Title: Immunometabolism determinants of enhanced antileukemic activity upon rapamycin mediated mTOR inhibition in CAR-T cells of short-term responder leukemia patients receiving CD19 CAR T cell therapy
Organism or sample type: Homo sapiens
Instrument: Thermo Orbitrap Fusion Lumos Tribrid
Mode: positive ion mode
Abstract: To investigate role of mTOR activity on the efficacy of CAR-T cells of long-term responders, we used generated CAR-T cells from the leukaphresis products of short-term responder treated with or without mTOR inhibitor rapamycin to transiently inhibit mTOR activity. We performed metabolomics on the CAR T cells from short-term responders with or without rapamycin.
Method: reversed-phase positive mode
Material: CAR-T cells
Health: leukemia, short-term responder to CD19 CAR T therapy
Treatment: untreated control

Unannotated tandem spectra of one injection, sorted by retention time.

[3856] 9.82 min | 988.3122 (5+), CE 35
over 40%: 129.102 / 988.312 / 1145.594 / 1145.844 / 1146.095 | 10 to 40%: 226.118 / 244.129 / 887.961 / 976.504 / 984.709 / 984.908 / 1052.049 / 1145.344 / 1146.347 / 1146.597 / 1146.846 | up to 10%: 213.087 / 339.166 / 719.402 / 888.461 / 966.905 / 984.509 / 985.111 / 995.520 / 1026.211 / 1052.548 / 1053.052 / 1060.056 / 1105.546 / 1117.090 / 1119.331 / 1119.582 / 1141.594 / 1141.842 / 1181.116 / 1313.039

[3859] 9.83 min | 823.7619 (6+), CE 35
over 40%: 129.102 / 823.762 / 886.362 / 887.963 / 888.464 / 967.271 / 985.029 / 985.279 / 985.530 | 10 to 40%: 226.119 / 244.129 / 592.311 / 786.909 / 788.424 / 791.162 / 791.411 / 820.594 / 820.761 / 835.442 / 887.364 / 888.966 / 916.679 / 916.879 / 917.079 / 917.280 / 945.501 / 967.020 / 967.521 / 967.771 / 980.775 / 984.778 / 985.781 / 1013.300 / 1013.552 / 1052.051 / 1052.551

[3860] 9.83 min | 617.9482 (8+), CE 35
over 40%: 129.102 / 569.256 / 645.350 / 657.022 / 657.189 / 676.036 / 676.204 / 690.076 / 707.046 / 764.068 / 764.234 / 764.400 / 774.017 / 774.218 / 788.023 / 788.225 / 788.426 / 788.625 / 887.963 / 888.464 | 10 to 40%: 226.119 / 570.260 / 645.518 / 657.357 / 675.870 / 687.218 / 689.933 / 694.375 / 706.715 / 706.880 / 707.214 / 764.569 / 773.313 / 773.818 / 774.417 / 810.843

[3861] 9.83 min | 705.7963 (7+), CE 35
over 40%: 774.018 / 774.219 / 788.024 / 788.225 / 788.426 / 886.362 / 887.963 / 888.465 | 10 to 40%: 129.102 / 149.607 / 149.617 / 443.684 / 569.256 / 592.311 / 592.647 / 705.799 / 752.811 / 756.811 / 757.319 / 773.314 / 773.816 / 774.418 / 784.424 / 784.623 / 784.821 / 788.626 / 810.641 / 810.843 / 811.043 / 848.451 / 887.363 / 888.966 / 908.742 / 967.021 / 985.028 / 999.444

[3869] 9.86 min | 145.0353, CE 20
over 40%: 103.955 / 121.966 / 122.019 | 10 to 40%: 62.929 / 104.008 | up to 10%: 75.026 / 93.036 / 131.961

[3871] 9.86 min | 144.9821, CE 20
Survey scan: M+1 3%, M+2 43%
over 40%: 103.955 / 121.966 / 122.019 | 10 to 40%: 62.929 / 104.008 | up to 10%: 75.026 / 93.036 / 131.961 / 144.982

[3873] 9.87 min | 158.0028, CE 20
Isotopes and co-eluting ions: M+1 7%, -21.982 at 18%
over 40%: 106.992 / 125.002 | 10 to 40%: 78.997 / 95.085 / 97.007 | up to 10%: 43.018 / 55.934 / 56.965 / 58.012 / 94.073 / 106.070 / 112.076 / 114.971 / 133.881 / 140.078 / 149.138 / 150.954

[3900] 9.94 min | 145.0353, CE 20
over 40%: 103.955 / 121.966 / 122.019 | 10 to 40%: 62.929 / 104.008 | up to 10%: 75.026 / 93.036 / 131.961

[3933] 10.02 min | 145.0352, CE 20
over 40%: 103.955 / 121.966 / 122.019 | 10 to 40%: 62.929 / 104.008 | up to 10%: 75.026 / 93.036 / 131.961

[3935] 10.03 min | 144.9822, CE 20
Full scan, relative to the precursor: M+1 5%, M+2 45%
over 40%: 103.955 / 121.966 / 122.019 | 10 to 40%: 62.929 / 104.008 | up to 10%: 75.026 / 93.036 / 131.961 / 144.982

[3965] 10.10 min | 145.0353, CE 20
over 40%: 103.955 / 121.966 / 122.019 | 10 to 40%: 62.929 / 104.008 | up to 10%: 75.026 / 81.014 / 93.036 / 131.961

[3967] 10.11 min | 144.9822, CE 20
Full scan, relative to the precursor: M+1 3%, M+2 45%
over 40%: 103.955 / 121.966 / 122.019 | 10 to 40%: 62.929 / 104.008 | up to 10%: 75.026 / 93.036 / 131.961 / 144.982

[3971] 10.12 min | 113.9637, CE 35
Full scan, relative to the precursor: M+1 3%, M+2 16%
over 40%: 71.029 | 10 to 40%: 42.034 / 62.024 / 73.047 / 80.034 / 91.057 | up to 10%: 40.987 / 41.038 / 43.018 / 58.998 / 69.070 / 72.937 / 79.054 / 82.014 / 96.081 / 100.024

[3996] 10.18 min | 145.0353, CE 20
over 40%: 103.955 / 121.966 / 122.019 | 10 to 40%: 62.929 / 104.008 | up to 10%: 75.026 / 81.014 / 93.036 / 131.962

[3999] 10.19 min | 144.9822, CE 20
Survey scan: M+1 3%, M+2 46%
over 40%: 103.955 / 121.966 / 122.019 | 10 to 40%: 62.929 / 104.008 | up to 10%: 75.026 / 93.036 / 131.961 / 144.982

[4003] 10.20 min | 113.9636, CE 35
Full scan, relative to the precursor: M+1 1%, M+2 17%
over 40%: 71.029 | 10 to 40%: 73.047 / 80.034 / 91.057 | up to 10%: 40.987 / 42.034 / 43.018 / 58.998 / 62.024 / 69.070 / 72.937 / 79.054 / 82.014 / 100.024

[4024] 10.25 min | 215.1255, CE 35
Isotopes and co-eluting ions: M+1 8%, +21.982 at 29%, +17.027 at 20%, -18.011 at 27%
over 40%: 43.018 / 75.026 / 81.070 / 93.036 / 99.044 / 215.125 | 10 to 40%: 55.054 / 80.000 / 89.874 / 90.903 / 95.085 / 107.085 / 123.081 / 170.941

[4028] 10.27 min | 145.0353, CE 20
over 40%: 103.955 / 121.966 / 122.019 | 10 to 40%: 62.929 / 104.008 | up to 10%: 75.026 / 81.014 / 93.036 / 131.961

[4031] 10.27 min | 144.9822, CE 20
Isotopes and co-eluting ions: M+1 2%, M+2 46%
over 40%: 103.955 / 121.966 / 122.019 | 10 to 40%: 62.929 / 104.008 | up to 10%: 75.026 / 93.036 / 131.961 / 144.982

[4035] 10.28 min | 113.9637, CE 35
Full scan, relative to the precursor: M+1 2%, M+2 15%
over 40%: 71.029 | 10 to 40%: 42.034 / 73.047 / 80.034 / 91.057 | up to 10%: 40.987 / 44.013 / 58.998 / 62.024 / 72.937 / 82.014 / 100.024

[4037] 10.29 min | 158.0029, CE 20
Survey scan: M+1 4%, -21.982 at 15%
over 40%: 106.992 | 10 to 40%: 78.997 / 95.085 / 97.007 / 125.002 | up to 10%: 44.054 / 96.961 / 102.091 / 112.076 / 114.971 / 116.938 / 116.961 / 116.966 / 153.916

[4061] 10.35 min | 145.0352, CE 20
over 40%: 103.955 / 121.966 / 122.019 | 10 to 40%: 62.929 | up to 10%: 75.026 / 81.014 / 93.036 / 104.008 / 131.962

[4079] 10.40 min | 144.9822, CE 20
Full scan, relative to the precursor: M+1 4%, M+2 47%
over 40%: 103.955 / 121.966 / 122.019 | 10 to 40%: 62.929 | up to 10%: 75.026 / 93.036 / 104.008 / 131.961 / 144.982

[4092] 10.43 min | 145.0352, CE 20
over 40%: 103.955 / 121.966 / 122.019 | 10 to 40%: 62.929 | up to 10%: 75.026 / 81.014 / 93.036 / 104.008 / 131.962

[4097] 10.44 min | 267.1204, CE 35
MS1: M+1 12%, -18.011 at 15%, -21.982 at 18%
over 40%: 47.978 / 75.026 / 91.054 / 93.036 / 107.852 / 109.065 / 123.080 / 180.136 / 188.992 / 209.078

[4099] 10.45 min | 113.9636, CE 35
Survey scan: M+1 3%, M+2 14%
over 40%: 71.029 | 10 to 40%: 42.034 / 73.047 / 80.034 / 91.057 | up to 10%: 40.987 / 58.998 / 62.024 / 72.937 / 79.054 / 82.014 / 100.024

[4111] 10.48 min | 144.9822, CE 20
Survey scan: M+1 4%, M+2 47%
over 40%: 103.955 / 121.966 / 122.019 | 10 to 40%: 62.929 | up to 10%: 75.026 / 93.036 / 104.008 / 131.962 / 144.982

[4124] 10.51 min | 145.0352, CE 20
over 40%: 103.955 / 121.966 | 10 to 40%: 62.929 / 122.019 | up to 10%: 75.026 / 81.014 / 93.036 / 104.008 / 131.961

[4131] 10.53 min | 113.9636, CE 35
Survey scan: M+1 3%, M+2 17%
over 40%: 71.029 | 10 to 40%: 42.034 / 73.047 / 80.034 / 91.057 | up to 10%: 40.987 / 58.998 / 62.024 / 69.070 / 82.014 / 100.024

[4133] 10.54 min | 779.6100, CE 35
over 40%: 726.619 / 726.731 / 726.842 / 779.611 | 10 to 40%: 678.718 / 682.634 / 726.397 / 726.507 / 726.953 / 727.065 / 777.882 / 777.974 / 778.066

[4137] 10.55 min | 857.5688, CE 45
over 40%: 260.106 / 682.633 / 725.928 / 726.429 / 789.975 / 790.476 / 817.319 / 817.444 / 851.873 / 854.004 / 854.505 | 10 to 40%: 373.191 / 817.194 / 817.571

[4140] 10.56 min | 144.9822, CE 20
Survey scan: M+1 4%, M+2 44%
over 40%: 103.955 / 121.966 / 122.019 | 10 to 40%: 62.929 | up to 10%: 75.026 / 81.014 / 93.036 / 104.008 / 131.961 / 144.982

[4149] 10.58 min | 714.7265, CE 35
over 40%: 654.057 / 654.158 / 654.258 / 714.727 | 10 to 40%: 149.608 / 260.106 / 546.307 / 602.347 / 602.682 / 653.857 / 653.957 / 654.357 / 682.382 / 713.060 / 713.143

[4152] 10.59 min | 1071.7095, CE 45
over 40%: 260.106 / 909.842 | 10 to 40%: 129.102 / 187.144 / 373.190 / 909.505 / 910.176 / 910.508 / 913.696 / 1049.600 / 1064.084 / 1064.339 / 1064.588 / 1064.839 / 1065.089

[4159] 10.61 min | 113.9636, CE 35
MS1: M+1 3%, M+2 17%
over 40%: 71.029 | 10 to 40%: 73.047 / 80.034 / 91.057 | up to 10%: 40.987 / 42.034 / 58.998 / 62.024 / 82.014 / 100.024

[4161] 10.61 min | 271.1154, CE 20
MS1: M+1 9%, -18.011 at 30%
over 40%: 97.065 / 137.057 / 161.132 / 197.078 / 271.115 | 10 to 40%: 53.979 / 56.958 / 90.107 / 93.070 / 120.861 / 123.080 / 253.161

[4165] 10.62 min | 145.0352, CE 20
over 40%: 103.955 / 121.966 | 10 to 40%: 62.929 / 122.019 | up to 10%: 75.026 / 93.036 / 104.008 / 131.962

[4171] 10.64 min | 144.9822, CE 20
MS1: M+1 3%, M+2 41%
over 40%: 103.955 / 121.966 | 10 to 40%: 62.929 / 122.019 | up to 10%: 75.026 / 93.036 / 104.008 / 131.961 / 144.982

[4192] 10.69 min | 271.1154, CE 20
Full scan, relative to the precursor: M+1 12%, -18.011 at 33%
over 40%: 75.026 / 93.070 / 97.065 / 99.044 / 105.070 / 111.080 / 113.060 / 119.085 / 121.084 / 123.042 / 137.057 / 161.132 / 197.078 / 253.161 / 271.115 | 10 to 40%: 70.089 / 93.036 / 105.901 / 107.085 / 121.101 / 123.080 / 125.021 / 128.846 / 133.101 / 133.128 / 134.833 / 170.151

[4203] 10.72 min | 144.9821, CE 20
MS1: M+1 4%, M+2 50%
over 40%: 103.955 / 121.966 | 10 to 40%: 62.929 / 122.019 | up to 10%: 75.026 / 81.014 / 93.036 / 104.008 / 131.962 / 144.982
